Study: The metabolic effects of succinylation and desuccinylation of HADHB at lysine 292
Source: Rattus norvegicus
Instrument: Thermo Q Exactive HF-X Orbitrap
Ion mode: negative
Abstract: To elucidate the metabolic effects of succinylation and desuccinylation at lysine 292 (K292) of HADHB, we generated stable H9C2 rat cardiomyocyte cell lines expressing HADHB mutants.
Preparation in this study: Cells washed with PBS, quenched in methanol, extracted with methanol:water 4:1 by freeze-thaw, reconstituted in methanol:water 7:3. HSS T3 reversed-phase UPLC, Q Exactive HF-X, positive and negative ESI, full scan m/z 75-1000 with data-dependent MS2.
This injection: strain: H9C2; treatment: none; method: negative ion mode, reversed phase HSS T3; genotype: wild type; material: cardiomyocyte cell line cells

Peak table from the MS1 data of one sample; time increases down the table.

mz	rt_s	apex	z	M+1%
189.0019	219	9.2e5	-	-
97.0646	219	6.8e5	-	-
127.0135	219	6.5e5	-	-
135.0492	219	6.0e5	-	-
434.1596	220	5.6e6	1	18
142.0193	220	2.0e6	-	-
317.1170	220	8.5e5	-	-
412.0634	220	8.3e5	-	-
137.0343	220	7.9e5	-	-
121.0382	220	5.8e5	-	-
479.1600	220	3.8e6	1	25
253.0743	220	9.9e5	-	-
201.1128	220	9.2e5	-	-
141.0547	220	8.8e5	-	-
403.5548	220	8.3e5	-	-
551.7224	220	6.7e5	-	-
135.0441	221	6.3e6	1	10
120.0442	221	5.2e6	-	-
195.0651	221	8.0e5	-	-
208.9822	221	6.2e5	-	-
238.0942	221	5.9e5	-	-
124.0394	222	1.7e6	-	-
372.1562	222	1.6e6	-	-
153.0297	222	1.1e6	-	-
96.9624	222	7.6e5	-	-
356.2555	223	1.2e6	-	-
88.9869	223	5.4e5	-	-
417.3214	223	5.3e5	-	-
181.0859	223	5.1e5	-	-
501.1776	223	7.3e6	1	37
136.0155	223	5.1e6	-	-
537.1591	223	1.2e6	-	-
148.0427	223	8.7e5	-	-
91.0274	223	6.9e5	-	-
668.8180	223	6.9e5	-	-
108.0205	223	5.5e5	-	-
550.2653	224	1.4e6	-	-
160.8413	224	1.3e6	-	-
423.2037	224	1.3e6	-	-
241.1078	224	1.0e6	-	-
207.0111	224	8.8e5	-	-
442.0154	224	6.9e5	-	-
89.0298	224	6.0e5	-	-
228.0691	224	6.0e5	-	-
382.5501	224	5.8e5	-	-
140.0105	224	5.5e5	-	-
194.9453	225	2.0e6	-	-
174.0217	225	1.9e6	-	-
216.9275	225	1.8e6	-	-
476.1690	225	1.7e6	1	33
138.0549	225	8.8e5	-	-
107.0491	225	8.4e5	-	-
176.9349	225	7.4e5	-	-
146.0239	225	7.2e5	-	-
96.9758	225	6.9e5	-	-
149.0459	225	6.5e5	-	-
145.0608	225	5.8e5	-	-
96.9209	225	5.7e5	-	-
136.8618	225	5.2e5	-	-
156.9245	226	1.6e6	-	-
136.0394	226	1.0e6	-	-
745.8514	226	7.8e5	2	94
360.1569	226	7.7e5	-	-
438.1348	226	6.8e6	1	24
376.2237	226	1.1e6	-	-
460.1160	226	7.2e5	-	-
181.0087	226	5.8e5	-	-
245.0928	226	5.5e5	-	-
134.9423	227	9.3e5	-	-
208.9301	227	6.6e5	-	-
119.9458	227	5.3e5	-	-
513.1556	228	3.9e6	1	23
202.0900	228	2.6e6	1	15
174.0549	228	1.6e6	-	-
772.3393	228	1.1e6	-	-
538.1494	228	9.1e5	-	-
454.1624	228	6.5e5	-	-
385.6653	229	2.0e6	2	41
93.0334	229	3.1e6	1	10
255.0092	229	5.1e5	-	-
204.0661	230	4.9e6	1	16
211.0965	230	1.1e6	-	-
177.0550	230	9.9e5	-	-
411.1074	230	7.4e5	-	-
681.2054	230	5.5e5	-	-
375.1298	231	1.2e6	-	-
333.0911	231	9.9e5	-	-
305.0223	231	7.5e5	-	-
193.0861	231	6.6e5	-	-
337.0856	232	2.5e6	1	21
288.1269	232	2.1e6	-	-
260.9755	232	9.5e5	-	-
456.1793	232	7.8e5	-	-
429.0169	232	7.6e5	-	-
500.1145	232	6.5e5	-	-
466.0779	232	7.6e5	-	-
338.0473	232	7.3e5	-	-
229.1079	232	6.4e5	-	-
134.8641	233	1.7e6	-	-
123.0440	233	1.6e6	-	-
151.0248	233	1.1e6	-	-
199.1330	233	1.1e6	-	-
197.0811	233	8.1e5	-	-
217.1072	233	7.5e5	-	-
215.0918	233	6.1e5	-	-
131.0705	234	4.2e6	-	-
155.0009	234	1.4e6	-	-
89.0427	234	5.5e5	-	-
200.1288	234	5.5e5	-	-
408.1233	235	4.4e6	1	22
149.0598	235	5.5e5	-	-
330.1456	235	1.1e6	-	-
223.0294	235	7.6e5	-	-
352.0388	235	7.4e5	-	-
141.0226	235	7.3e5	-	-
272.0887	235	7.1e5	-	-
385.0739	235	6.8e5	-	-
75.0076	235	6.0e5	-	-
356.0450	236	5.9e6	-	-
729.0841	236	5.9e6	1	39
473.0046	236	5.1e6	1	24
88.2610	236	4.4e6	-	-
88.2644	236	2.8e6	-	-
451.0239	236	2.1e6	-	-
659.2205	236	1.3e6	-	-
419.1257	236	9.6e5	-	-
289.0093	236	9.2e5	-	-
558.2135	236	8.9e5	-	-
115.0026	236	8.7e5	-	-
243.1233	236	7.6e5	-	-
112.9981	236	5.3e5	-	-
661.1693	237	6.3e6	1	41
98.0237	237	1.6e6	-	-
432.9869	237	1.4e6	-	-
284.2677	237	1.4e6	-	-
239.0898	237	9.7e5	-	-
94.9797	237	5.8e5	-	-
365.0702	238	6.5e6	1	21
233.0922	238	5.4e6	1	18
101.0597	238	5.2e6	-	-
683.1479	238	4.7e6	1	34
427.0710	238	3.9e6	1	22
350.1166	238	3.0e6	-	-
637.2122	238	2.9e6	1	47
370.1072	238	2.2e6	-	-
79.9537	238	1.4e6	-	-
272.1393	238	1.2e6	-	-
494.1632	238	1.1e6	-	-
237.0776	238	1.1e6	-	-
434.9821	238	9.5e5	-	-
266.0864	238	7.8e5	-	-
82.2208	238	6.2e5	-	-
175.0968	238	5.5e5	-	-
432.1807	238	2.7e6	-	-
662.1648	238	1.5e6	-	-
471.1174	238	9.9e5	-	-
141.0910	238	8.0e5	-	-
308.9572	238	7.9e5	-	-
147.0288	238	7.1e5	-	-
279.0815	239	1.4e6	-	-
122.0237	239	8.8e5	-	-
225.1124	239	8.3e5	-	-
357.1539	240	2.2e6	-	-
333.1111	240	1.8e6	-	-
79.9567	240	1.0e6	-	-
106.0400	240	7.8e5	-	-
359.1250	240	7.3e5	-	-
353.0870	241	3.5e6	-	-
357.0500	241	1.1e6	-	-
391.0022	241	8.6e5	-	-
111.0439	241	7.9e5	-	-
149.0458	241	7.8e5	-	-
411.0062	241	7.1e6	1	20
435.0497	241	3.3e6	1	25
313.0941	241	3.0e6	-	-
303.1382	241	2.5e6	-	-
185.1176	241	1.6e6	-	-
457.0320	241	1.5e6	-	-
88.5119	241	1.1e6	-	-
158.0894	241	1.1e6	-	-
98.9727	241	7.8e5	-	-
88.9869	241	5.6e5	-	-
91.0275	241	5.4e5	-	-
452.1482	242	1.6e6	-	-
144.0654	242	8.4e5	-	-
335.1076	242	7.2e5	-	-
156.0655	242	6.9e5	-	-
337.0356	242	6.1e5	-	-
253.2173	242	5.9e5	-	-
297.1337	243	3.4e6	1	18
217.0023	243	2.5e6	-	-
162.8383	243	1.3e6	-	-
602.2014	243	1.2e6	-	-
390.2382	243	7.5e5	-	-
191.0552	243	6.8e5	-	-
356.1908	243	6.3e5	-	-
155.1066	243	6.0e5	-	-
180.0659	244	1.5e6	-	-
297.0003	244	1.4e6	-	-
160.0395	244	7.7e5	-	-
